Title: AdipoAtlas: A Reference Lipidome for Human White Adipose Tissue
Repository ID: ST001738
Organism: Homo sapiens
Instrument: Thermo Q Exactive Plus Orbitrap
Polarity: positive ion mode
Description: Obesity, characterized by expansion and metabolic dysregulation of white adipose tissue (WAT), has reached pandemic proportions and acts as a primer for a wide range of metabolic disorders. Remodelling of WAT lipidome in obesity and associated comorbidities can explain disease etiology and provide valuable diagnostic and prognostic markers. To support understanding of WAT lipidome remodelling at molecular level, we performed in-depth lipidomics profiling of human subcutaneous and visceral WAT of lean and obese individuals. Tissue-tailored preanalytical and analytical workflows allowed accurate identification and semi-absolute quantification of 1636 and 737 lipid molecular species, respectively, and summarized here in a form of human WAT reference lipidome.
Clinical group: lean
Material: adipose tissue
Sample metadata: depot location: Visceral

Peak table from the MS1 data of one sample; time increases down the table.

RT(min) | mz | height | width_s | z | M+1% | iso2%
0.98 | 297.092 | 8.2e5 | 6 | - | - | -
0.98 | 318.196 | 8.1e5 | 6 | - | - | -
0.98 | 760.461 | 7.8e5 | 6 | - | - | -
0.98 | 760.822 | 7.3e5 | 5 | - | - | -
0.98 | 279.155 | 7.1e5 | 11 | - | - | -
0.98 | 349.224 | 6.2e5 | 6 | - | - | -
0.99 | 443.273 | 6.0e6 | 9 | 2 | 44 | -
0.99 | 402.233 | 5.7e6 | 8 | 1 | 17 | -
0.99 | 379.249 | 5.4e6 | 8 | 2 | 34 | -
0.99 | 114.067 | 5.3e6 | 11 | - | - | -
0.99 | 692.406 | 5.2e6 | 8 | 1 | 38 | -
0.99 | 465.286 | 4.1e6 | 8 | 1 | 17 | -
0.99 | 384.223 | 3.7e6 | 9 | - | - | -
0.99 | 652.411 | 3.6e6 | 7 | - | - | -
0.99 | 137.046 | 3.0e6 | 14 | - | - | -
0.99 | 297.154 | 2.8e6 | 9 | - | - | -
0.99 | 521.257 | 2.5e6 | 6 | 1 | 27 | -
0.99 | 154.098 | 2.4e6 | 8 | - | - | -
0.99 | 534.312 | 2.2e6 | 9 | - | - | -
0.99 | 481.262 | 2.1e6 | 6 | - | - | -
0.99 | 401.724 | 2.1e6 | 6 | 2 | 49 | -
0.99 | 716.937 | 1.9e6 | 8 | 2 | 47 | -
0.99 | 543.310 | 1.7e6 | 5 | - | - | -
0.99 | 445.288 | 1.6e6 | 8 | 2 | 54 | -
0.99 | 484.304 | 1.6e6 | 9 | - | - | -
0.99 | 557.346 | 1.3e6 | 8 | - | - | -
0.99 | 574.307 | 1.1e6 | 10 | - | - | -
0.99 | 371.228 | 1.1e6 | 9 | - | - | -
0.99 | 242.926 | 1.0e6 | 7 | - | - | -
0.99 | 838.838 | 8.8e5 | 3 | - | - | -
0.99 | 370.735 | 8.4e5 | 8 | - | - | -
0.99 | 740.464 | 8.2e5 | 5 | - | - | -
0.99 | 267.170 | 8.1e5 | 9 | - | - | -
0.99 | 134.118 | 8.0e5 | 8 | - | - | -
0.99 | 139.050 | 7.8e5 | 10 | - | - | -
0.99 | 697.362 | 7.4e5 | 5 | - | - | -
0.99 | 203.089 | 7.4e5 | 8 | - | - | -
0.99 | 500.631 | 7.0e5 | 6 | - | - | -
0.99 | 140.068 | 6.9e5 | 5 | - | - | -
0.99 | 554.328 | 6.8e5 | 6 | - | - | -
1.00 | 393.209 | 2.9e6 | 6 | - | - | -
1.00 | 136.048 | 2.8e6 | 8 | - | - | -
1.00 | 326.709 | 2.7e6 | 9 | 2 | 38 | -
1.00 | 345.152 | 2.1e6 | 7 | - | - | -
1.00 | 204.123 | 1.9e6 | 10 | - | - | -
1.00 | 162.113 | 1.8e6 | 9 | - | - | -
1.00 | 780.458 | 1.5e6 | 7 | - | - | -
1.00 | 144.102 | 1.2e6 | 11 | - | - | -
1.00 | 369.222 | 1.0e6 | 8 | - | - | -
1.00 | 194.118 | 9.7e5 | 8 | - | - | -
1.00 | 412.746 | 9.2e5 | 7 | - | - | -
1.00 | 710.417 | 8.7e5 | 7 | - | - | -
1.00 | 300.700 | 8.5e5 | 8 | - | - | -
1.00 | 221.170 | 8.0e5 | 10 | - | - | -
1.00 | 106.087 | 7.4e5 | 11 | - | - | -
1.00 | 383.214 | 7.3e5 | 11 | - | - | -
1.00 | 338.193 | 7.3e5 | 8 | - | - | -
1.00 | 226.129 | 7.2e5 | 10 | - | - | -
1.00 | 362.210 | 6.2e5 | 10 | - | - | -
1.01 | 357.236 | 5.5e6 | 9 | 2 | 44 | -
1.01 | 446.260 | 4.0e6 | 8 | 1 | 19 | -
1.01 | 129.052 | 3.5e6 | 10 | - | - | -
1.01 | 490.286 | 2.7e6 | 9 | 1 | 29 | -
1.01 | 736.432 | 2.6e6 | 8 | 1 | 38 | -
1.01 | 201.073 | 2.6e6 | 7 | - | - | -
1.01 | 517.305 | 2.4e6 | 8 | - | - | -
1.01 | 348.722 | 2.3e6 | 6 | - | - | -
1.01 | 301.126 | 2.1e6 | 8 | - | - | -
1.01 | 530.281 | 1.5e6 | 7 | - | - | -
1.01 | 289.126 | 1.3e6 | 7 | - | - | -
1.01 | 401.764 | 1.2e6 | 9 | - | - | -
1.01 | 429.252 | 1.2e6 | 9 | - | - | -
1.01 | 228.121 | 1.1e6 | 10 | - | - | -
1.01 | 618.333 | 1.1e6 | 8 | - | - | -
1.01 | 253.066 | 1.0e6 | 9 | - | - | -
1.01 | 116.144 | 1.0e6 | 7 | - | - | -
1.01 | 666.391 | 1.0e6 | 8 | - | - | -
1.01 | 215.089 | 9.9e5 | 8 | - | - | -
1.01 | 442.228 | 9.6e5 | 10 | - | - | -
1.01 | 341.181 | 9.1e5 | 9 | - | - | -
1.01 | 356.223 | 8.9e5 | 6 | - | - | -
1.01 | 191.091 | 7.8e5 | 7 | - | - | -
1.01 | 487.389 | 6.8e5 | 6 | - | - | -
1.01 | 270.978 | 6.4e5 | 7 | - | - | -
1.01 | 253.128 | 5.0e6 | 11 | - | - | -
1.01 | 327.201 | 3.4e6 | 9 | 1 | 15 | -
1.01 | 133.086 | 3.4e6 | 11 | - | - | -
1.01 | 243.183 | 3.2e6 | 8 | - | - | -
1.01 | 529.400 | 3.2e6 | 8 | 1 | 39 | -
1.01 | 212.149 | 2.9e6 | 10 | - | - | -
1.01 | 245.100 | 2.4e6 | 7 | - | - | -
1.01 | 104.107 | 2.2e6 | 7 | - | - | -
1.01 | 460.275 | 1.6e6 | 9 | - | - | -
1.01 | 268.106 | 1.6e6 | 8 | - | - | -
1.01 | 235.238 | 1.4e6 | 5 | - | - | -
1.01 | 135.003 | 1.3e6 | 7 | - | - | -
1.01 | 257.100 | 1.3e6 | 8 | - | - | -
1.01 | 504.302 | 1.2e6 | 6 | - | - | -
1.01 | 653.415 | 9.9e5 | 9 | - | - | -
1.01 | 333.152 | 8.9e5 | 6 | - | - | -
1.01 | 586.362 | 7.6e5 | 4 | - | - | -
1.01 | 662.359 | 7.5e5 | 9 | - | - | -
1.01 | 257.162 | 7.4e5 | 5 | - | - | -
1.01 | 352.232 | 6.2e5 | 8 | - | - | -
1.02 | 270.155 | 4.2e6 | 11 | - | - | -
1.02 | 272.186 | 2.8e6 | 9 | - | - | -
1.02 | 416.249 | 2.7e6 | 8 | - | - | -
1.02 | 150.104 | 1.8e6 | 8 | - | - | -
1.02 | 486.255 | 1.4e6 | 9 | - | - | -
1.02 | 257.179 | 1.4e6 | 9 | - | - | -
1.02 | 177.112 | 1.4e6 | 10 | - | - | -
1.02 | 187.058 | 1.1e6 | 9 | - | - | -
1.02 | 485.359 | 1.0e6 | 8 | - | - | -
1.02 | 342.212 | 8.7e5 | 12 | - | - | -
1.02 | 340.260 | 8.2e5 | 12 | - | - | -
1.02 | 279.144 | 7.9e5 | 11 | - | - | -
1.03 | 149.129 | 4.0e6 | 9 | - | - | -
1.03 | 244.198 | 1.8e6 | 5 | - | - | -
1.03 | 170.190 | 1.3e6 | 8 | - | - | -
1.03 | 323.170 | 1.1e6 | 10 | - | - | -
1.03 | 218.139 | 8.6e5 | 16 | - | - | -
1.03 | 466.276 | 7.6e5 | 10 | - | - | -
1.03 | 349.214 | 7.2e5 | 8 | - | - | -
1.03 | 342.176 | 6.7e5 | 7 | - | - | -
1.04 | 340.197 | 1.9e6 | 12 | - | - | -
1.04 | 243.685 | 1.1e6 | 8 | - | - | -
1.04 | 195.149 | 6.8e5 | 8 | - | - | -
1.04 | 231.120 | 6.4e5 | 5 | - | - | -
1.05 | 179.965 | 4.1e6 | 10 | - | - | -
1.05 | 209.102 | 3.0e6 | 12 | - | - | -
1.05 | 380.169 | 3.0e6 | 11 | - | - | -
1.05 | 284.170 | 2.3e6 | 9 | - | - | -
1.05 | 181.963 | 2.0e6 | 9 | - | - | -
1.05 | 214.948 | 1.5e6 | 9 | - | - | -
1.05 | 129.102 | 1.0e6 | 15 | - | - | -
1.06 | 122.097 | 7.6e5 | 9 | - | - | -
1.07 | 348.210 | 3.7e6 | 10 | - | - | -
1.07 | 372.223 | 3.3e6 | 8 | 1 | 17 | -
1.07 | 168.123 | 3.0e6 | 11 | - | - | -
1.07 | 240.144 | 2.5e6 | 9 | - | - | -
1.07 | 267.144 | 1.0e6 | 8 | - | - | -
1.07 | 298.150 | 1.0e6 | 9 | - | - | -
1.07 | 215.089 | 8.7e5 | 2 | - | - | -
1.07 | 153.066 | 8.3e5 | 8 | - | - | -
1.07 | 224.128 | 7.1e5 | 13 | - | - | -
1.07 | 258.110 | 6.6e5 | 7 | - | - | -
1.08 | 358.187 | 4.6e6 | 13 | 1 | 19 | -
1.08 | 179.091 | 3.9e6 | 10 | - | - | -
1.08 | 246.124 | 2.9e6 | 11 | 1 | 17 | -
1.08 | 328.197 | 2.2e6 | 9 | - | - | -
1.08 | 117.055 | 2.1e6 | 9 | - | - | -
1.08 | 254.090 | 9.6e5 | 8 | - | - | -
1.08 | 270.191 | 9.2e5 | 7 | - | - | -
1.08 | 171.063 | 7.0e5 | 12 | - | - | -
1.08 | 197.079 | 6.2e5 | 9 | - | - | -
1.08 | 209.138 | 1.9e6 | 9 | - | - | -
1.08 | 196.118 | 1.9e6 | 9 | - | - | -
1.08 | 183.102 | 1.9e6 | 3 | - | - | -
1.08 | 357.215 | 1.4e6 | 4 | 2 | 47 | -
1.08 | 157.084 | 1.0e6 | 12 | - | - | -
1.08 | 211.094 | 9.5e5 | 11 | - | - | -
1.08 | 158.081 | 7.2e5 | 8 | - | - | -
1.08 | 226.165 | 6.9e5 | 7 | - | - | -
1.08 | 116.071 | 6.5e5 | 12 | - | - | -
1.08 | 181.084 | 6.3e5 | 7 | - | - | -
1.08 | 130.086 | 6.2e5 | 11 | - | - | -
1.08 | 713.422 | 6.2e5 | 4 | - | - | -
1.09 | 296.170 | 3.9e6 | 9 | 1 | 14 | -
1.09 | 430.244 | 2.8e6 | 5 | 1 | 24 | -
1.09 | 225.110 | 2.3e6 | 12 | - | - | -
1.09 | 223.094 | 1.0e6 | 10 | - | - | -
1.09 | 238.165 | 7.8e5 | 8 | - | - | -
1.09 | 232.108 | 7.7e5 | 9 | - | - | -
1.09 | 252.144 | 7.6e5 | 9 | - | - | -
1.09 | 298.186 | 7.2e5 | 10 | - | - | -
1.09 | 254.160 | 6.8e5 | 10 | - | - | -
1.09 | 237.133 | 6.5e5 | 9 | - | - | -
1.10 | 215.126 | 2.1e6 | 10 | - | - | -
1.10 | 227.175 | 1.2e6 | 11 | - | - | -
1.10 | 253.105 | 6.7e5 | 8 | - | - | -
1.10 | 157.086 | 6.7e5 | 13 | - | - | -
1.12 | 112.087 | 1.8e6 | 9 | - | - | -
1.12 | 267.120 | 1.0e6 | 11 | - | - | -
1.12 | 356.228 | 7.4e5 | 7 | - | - | -
1.12 | 237.110 | 6.6e5 | 10 | - | - | -
1.13 | 312.202 | 4.4e6 | 8 | 1 | 14 | -
1.13 | 267.996 | 2.5e6 | 9 | - | - | -
1.13 | 218.129 | 1.8e6 | 7 | - | - | -
1.13 | 268.176 | 1.2e6 | 8 | - | - | -
1.13 | 283.152 | 1.2e6 | 9 | - | - | -
1.13 | 269.995 | 1.1e6 | 9 | - | - | -
1.13 | 251.125 | 9.9e5 | 9 | - | - | -
1.13 | 295.175 | 9.6e5 | 8 | - | - | -
1.13 | 196.091 | 8.3e5 | 9 | - | - | -
1.13 | 269.136 | 7.8e5 | 10 | - | - | -
1.13 | 295.152 | 7.6e5 | 8 | - | - | -
1.13 | 282.155 | 7.1e5 | 8 | - | - | -
1.13 | 173.049 | 6.9e5 | 9 | - | - | -
1.13 | 255.120 | 6.3e5 | 9 | - | - | -
1.13 | 239.125 | 6.2e5 | 8 | - | - | -
1.14 | 193.144 | 2.1e6 | 9 | 1 | 14 | -
1.14 | 211.133 | 1.7e6 | 4 | - | - | -
1.14 | 141.091 | 1.4e6 | 12 | - | - | -
1.14 | 139.075 | 9.0e5 | 13 | - | - | -
1.14 | 246.170 | 7.7e5 | 10 | - | - | -
1.14 | 128.046 | 6.3e5 | 10 | - | - | -
1.14 | 132.048 | 6.3e5 | 8 | - | - | -
1.14 | 302.979 | 1.3e6 | 5 | - | - | -
1.15 | 267.157 | 2.0e6 | 8 | - | - | -
1.15 | 111.081 | 1.1e6 | 11 | - | - | -
1.15 | 172.133 | 8.3e5 | 10 | - | - | -
1.15 | 125.096 | 6.9e5 | 18 | - | - | -
1.16 | 185.117 | 1.3e6 | 24 | - | - | -
1.16 | 205.084 | 1.2e6 | 11 | - | - | -
1.16 | 209.074 | 1.1e6 | 8 | - | - | -
1.16 | 153.091 | 1.1e6 | 11 | - | - | -
1.16 | 197.117 | 9.6e5 | 8 | - | - | -
1.16 | 221.074 | 9.3e5 | 10 | - | - | -
1.16 | 227.128 | 8.8e5 | 6 | - | - | -
1.16 | 169.122 | 8.8e5 | 22 | - | - | -
1.16 | 233.079 | 8.5e5 | 10 | - | - | -
1.16 | 330.254 | 8.5e5 | 10 | - | - | -
1.16 | 214.084 | 7.5e5 | 5 | - | - | -
1.16 | 211.144 | 7.2e5 | 9 | - | - | -
1.16 | 193.122 | 6.5e5 | 12 | - | - | -
1.17 | 183.102 | 3.9e6 | 13 | 1 | 12 | -
1.17 | 167.107 | 1.7e6 | 15 | 1 | 14 | -
1.17 | 123.081 | 1.6e6 | 18 | - | - | -
1.17 | 171.102 | 1.4e6 | 11 | - | - | -
1.17 | 169.086 | 1.1e6 | 15 | - | - | -
1.17 | 229.141 | 1.0e6 | 11 | - | - | -
1.17 | 151.112 | 7.7e5 | 20 | - | - | -
1.17 | 233.036 | 6.9e5 | 10 | - | - | -
1.18 | 109.102 | 1.3e6 | 11 | - | - | -
1.18 | 115.076 | 6.9e5 | 12 | - | - | -
1.19 | 251.185 | 2.9e6 | 9 | - | - | -
1.19 | 229.144 | 7.2e5 | 10 | - | - | -
1.20 | 137.096 | 8.8e5 | 12 | - | - | -
1.20 | 214.085 | 8.3e5 | 7 | - | - | -
1.20 | 121.101 | 7.3e5 | 24 | - | - | -
1.20 | 181.122 | 7.2e5 | 14 | - | - | -
1.20 | 118.065 | 2.4e6 | 73 | - | - | -
1.21 | 179.064 | 4.9e6 | 9 | - | - | -
1.21 | 173.107 | 4.1e6 | 9 | 1 | 11 | -
1.21 | 391.011 | 3.5e6 | 8 | 1 | 17 | 49
1.21 | 255.212 | 1.6e6 | 9 | 1 | 17 | 58
1.21 | 155.107 | 1.4e6 | 13 | 1 | 14 | -
1.21 | 149.071 | 1.2e6 | 9 | - | - | -
1.21 | 181.043 | 6.4e5 | 11 | - | - | -
1.22 | 227.164 | 2.8e6 | 10 | - | - | -
1.22 | 291.236 | 2.2e6 | 10 | 1 | 18 | -
1.22 | 209.154 | 1.5e6 | 12 | - | - | -
1.22 | 225.160 | 1.0e6 | 10 | - | - | -
1.22 | 225.149 | 1.0e6 | 11 | - | - | -
1.22 | 227.128 | 8.3e5 | 21 | - | - | -
1.22 | 211.097 | 7.8e5 | 10 | - | - | -
1.22 | 166.052 | 7.0e5 | 8 | - | - | -
1.22 | 165.091 | 6.8e5 | 15 | - | - | -
1.23 | 149.060 | 1.4e6 | 10 | - | - | -
1.23 | 127.112 | 6.2e5 | 12 | - | - | -
1.24 | 200.128 | 2.1e6 | 10 | 1 | 12 | -
1.24 | 214.084 | 7.8e5 | 9 | - | - | -
1.24 | 309.227 | 7.0e5 | 10 | - | - | -
1.25 | 211.054 | 5.9e6 | 10 | 1 | 10 | -
1.26 | 121.065 | 1.1e6 | 10 | - | - | -
1.27 | 213.149 | 6.3e5 | 20 | - | - | -
1.27 | 238.178 | 7.9e5 | 9 | - | - | -
1.27 | 195.138 | 6.6e5 | 24 | 1 | 15 | -
1.28 | 216.196 | 1.8e6 | 9 | 1 | 14 | -
1.28 | 179.027 | 1.6e6 | 11 | - | - | -
1.28 | 145.122 | 1.3e6 | 9 | 1 | 13 | -
1.29 | 187.065 | 1.6e6 | 11 | - | - | -
1.29 | 200.165 | 7.8e5 | 12 | 1 | 14 | -
1.30 | 319.163 | 9.9e5 | 16 | 1 | 18 | -
1.31 | 219.174 | 1.6e6 | 15 | - | - | -
1.31 | 266.173 | 1.2e6 | 11 | 1 | 14 | -
1.32 | 116.053 | 4.9e6 | 11 | 1 | 4 | 5
1.32 | 139.112 | 6.5e5 | 24 | - | - | -
1.33 | 244.191 | 3.9e6 | 10 | 1 | 15 | -
1.33 | 226.180 | 3.9e6 | 10 | - | - | -
1.33 | 171.149 | 1.2e6 | 15 | 1 | 10 | -
1.33 | 247.051 | 8.5e5 | 10 | 1 | 16 | -
1.33 | 328.018 | 6.7e5 | 8 | - | - | -
1.34 | 102.092 | 2.5e6 | 73 | - | - | -
1.37 | 214.180 | 3.2e6 | 7 | - | - | -
1.37 | 471.073 | 1.5e6 | 8 | 1 | 22 | 49
1.37 | 267.001 | 1.3e6 | 15 | - | - | -
1.38 | 310.026 | 8.9e5 | 21 | 1 | 20 | -
1.39 | 196.063 | 1.0e6 | 11 | - | - | -
1.39 | 255.989 | 7.8e5 | 9 | - | - | -
1.39 | 306.243 | 7.3e5 | 15 | - | - | -
1.40 | 164.040 | 1.9e6 | 8 | 1 | 11 | -
1.40 | 236.162 | 9.9e5 | 13 | - | - | -
1.40 | 264.232 | 8.3e5 | 18 | - | - | -
1.40 | 206.079 | 6.7e5 | 7 | 1 | 12 | 67
1.43 | 214.180 | 3.3e6 | 7 | 1 | 15 | -
1.44 | 308.028 | 1.9e6 | 22 | - | - | -
1.44 | 239.085 | 1.1e6 | 11 | 1 | 12 | -
1.46 | 246.243 | 6.4e5 | 11 | 1 | 16 | -
1.46 | 277.128 | 6.2e5 | 13 | 1 | 15 | -
1.48 | 441.788 | 1.1e6 | 18 | 2 | 53 | -
1.49 | 163.075 | 1.9e6 | 13 | - | - | -
1.50 | 251.162 | 9.3e5 | 10 | 1 | 16 | -
1.51 | 261.110 | 8.1e5 | 13 | - | - | -
1.52 | 239.128 | 1.8e6 | 13 | - | - | -
1.52 | 193.159 | 1.5e6 | 18 | 1 | 13 | -
1.53 | 223.097 | 8.5e5 | 16 | - | - | -
1.53 | 214.085 | 6.3e5 | 18 | - | - | -
1.56 | 149.023 | 1.9e6 | 17 | - | - | -
1.56 | 211.169 | 1.3e6 | 20 | 1 | 16 | -
1.56 | 175.148 | 7.7e5 | 19 | - | - | -
1.59 | 219.095 | 1.2e6 | 12 | 1 | 13 | -
1.60 | 299.121 | 2.7e6 | 12 | 1 | 19 | -
1.63 | 214.084 | 6.8e5 | 4 | - | - | -
1.65 | 200.237 | 1.0e6 | 18 | - | - | -
1.68 | 266.152 | 1.5e6 | 17 | - | - | -
1.71 | 118.065 | 2.2e6 | 13 | - | - | -
1.71 | 121.966 | 6.7e5 | 60 | - | - | -
1.74 | 103.956 | 1.3e6 | 72 | - | - | -
1.76 | 355.213 | 8.4e5 | 14 | - | - | -
1.76 | 214.084 | 6.7e5 | 7 | - | - | -
1.78 | 235.190 | 1.6e6 | 11 | 1 | 14 | -
1.78 | 252.217 | 7.1e5 | 11 | - | - | -
1.79 | 158.154 | 6.6e5 | 490 | 1 | 11 | -
1.84 | 125.986 | 1.5e6 | 56 | - | - | -
1.87 | 214.084 | 6.4e5 | 19 | - | - | -
1.91 | 199.189 | 1.4e6 | 95 | - | - | -
1.91 | 225.196 | 2.0e6 | 11 | - | - | -
1.91 | 295.231 | 1.9e6 | 4 | - | - | -
1.95 | 146.980 | 4.2e6 | 173 | - | - | -
1.95 | 226.123 | 2.7e6 | 14 | - | - | -
1.96 | 118.065 | 2.1e6 | 4 | - | - | -
1.98 | 299.183 | 1.5e6 | 13 | - | - | -
1.99 | 172.141 | 1.8e6 | 8 | 1 | 6 | -
2.00 | 255.157 | 2.1e6 | 12 | - | - | -
2.03 | 214.084 | 6.8e5 | 6 | - | - | -
2.04 | 233.175 | 4.2e6 | 12 | 1 | 13 | -
2.05 | 612.307 | 4.9e6 | 20 | 1 | 38 | 9
2.05 | 172.141 | 1.9e6 | 5 | - | - | -
2.05 | 249.206 | 1.5e6 | 12 | - | - | -
2.07 | 119.086 | 7.9e5 | 3 | - | - | -
2.07 | 384.772 | 7.7e5 | 28 | - | - | -
2.08 | 102.092 | 1.8e6 | 7 | - | - | -
2.08 | 125.986 | 1.4e6 | 10 | 1 | 5 | -
2.08 | 249.185 | 6.8e5 | 19 | - | - | -
2.13 | 331.002 | 1.9e6 | 15 | - | - | -
2.13 | 119.086 | 1.9e6 | 4 | - | - | -
2.13 | 251.000 | 8.3e5 | 16 | - | - | -
2.16 | 119.086 | 2.6e6 | 2 | - | - | -
2.16 | 339.154 | 7.2e5 | 12 | - | - | -
2.18 | 343.295 | 1.2e6 | 11 | 1 | 21 | -
2.21 | 135.080 | 8.3e5 | 7 | - | - | -
2.23 | 119.086 | 4.8e6 | 4 | - | - | -
2.23 | 311.185 | 7.4e5 | 15 | 1 | 22 | -
2.24 | 100.076 | 6.0e6 | 13 | - | - | -
2.27 | 102.092 | 2.3e6 | 14 | - | - | -
2.27 | 135.080 | 1.2e6 | 4 | - | - | -
2.28 | 274.274 | 1.6e6 | 14 | - | - | -
2.28 | 258.110 | 6.6e5 | 15 | 1 | 20 | -
2.29 | 118.065 | 2.2e6 | 20 | - | - | -
2.32 | 250.119 | 4.7e6 | 13 | 1 | 13 | -
2.32 | 214.084 | 6.4e5 | 7 | - | - | -
2.35 | 172.170 | 1.1e6 | 12 | - | - | -
2.35 | 120.089 | 7.3e5 | 10 | - | - | -
2.36 | 125.986 | 1.5e6 | 8 | - | - | -
2.39 | 116.053 | 7.5e5 | 15 | - | - | -
2.41 | 437.193 | 5.3e6 | 14 | 1 | 25 | 4
2.41 | 417.218 | 2.5e6 | 16 | - | - | -
2.41 | 434.244 | 2.2e6 | 16 | - | - | -
2.41 | 102.092 | 1.9e6 | 3 | - | - | -
2.41 | 610.291 | 1.5e6 | 11 | 1 | 42 | -
2.42 | 453.167 | 3.0e6 | 14 | 1 | 31 | 8
2.42 | 135.080 | 1.9e6 | 12 | 1 | 12 | -
2.43 | 281.138 | 2.8e6 | 15 | 1 | 16 | -
2.43 | 118.065 | 2.2e6 | 45 | - | - | -
2.45 | 102.092 | 2.6e6 | 37 | - | - | -
2.45 | 167.013 | 1.1e6 | 238 | - | - | -
2.46 | 256.227 | 7.7e5 | 20 | 1 | 20 | -
2.48 | 214.084 | 6.6e5 | 2 | - | - | -
2.49 | 214.095 | 8.4e5 | 112 | - | - | -
2.53 | 149.060 | 2.7e6 | 14 | 1 | 11 | -
2.54 | 315.123 | 1.6e6 | 13 | - | - | -
2.54 | 332.149 | 1.1e6 | 12 | 1 | 23 | -
2.54 | 214.084 | 7.5e5 | 12 | - | - | -
2.54 | 337.105 | 7.0e5 | 11 | 1 | 21 | -
2.55 | 312.159 | 1.7e6 | 19 | - | - | -
2.59 | 245.111 | 1.2e6 | 11 | 1 | 14 | -
2.60 | 288.290 | 1.2e6 | 19 | 1 | 21 | -
2.65 | 153.127 | 6.9e5 | 13 | - | - | -
2.67 | 214.085 | 6.8e5 | 11 | - | - | -
2.68 | 209.190 | 1.3e6 | 11 | - | - | -
2.68 | 219.174 | 7.2e5 | 19 | - | - | -
2.68 | 135.117 | 6.9e5 | 15 | 1 | 13 | -
2.69 | 191.179 | 1.2e6 | 20 | - | - | -
2.73 | 358.201 | 1.3e6 | 13 | 1 | 27 | -
2.78 | 100.076 | 6.0e6 | 9 | - | - | -
2.80 | 199.189 | 1.5e6 | 92 | - | - | -
2.87 | 100.076 | 5.2e6 | 2 | - | - | -
2.91 | 311.126 | 6.6e5 | 14 | - | - | -
2.92 | 100.076 | 5.4e6 | 2 | - | - | -
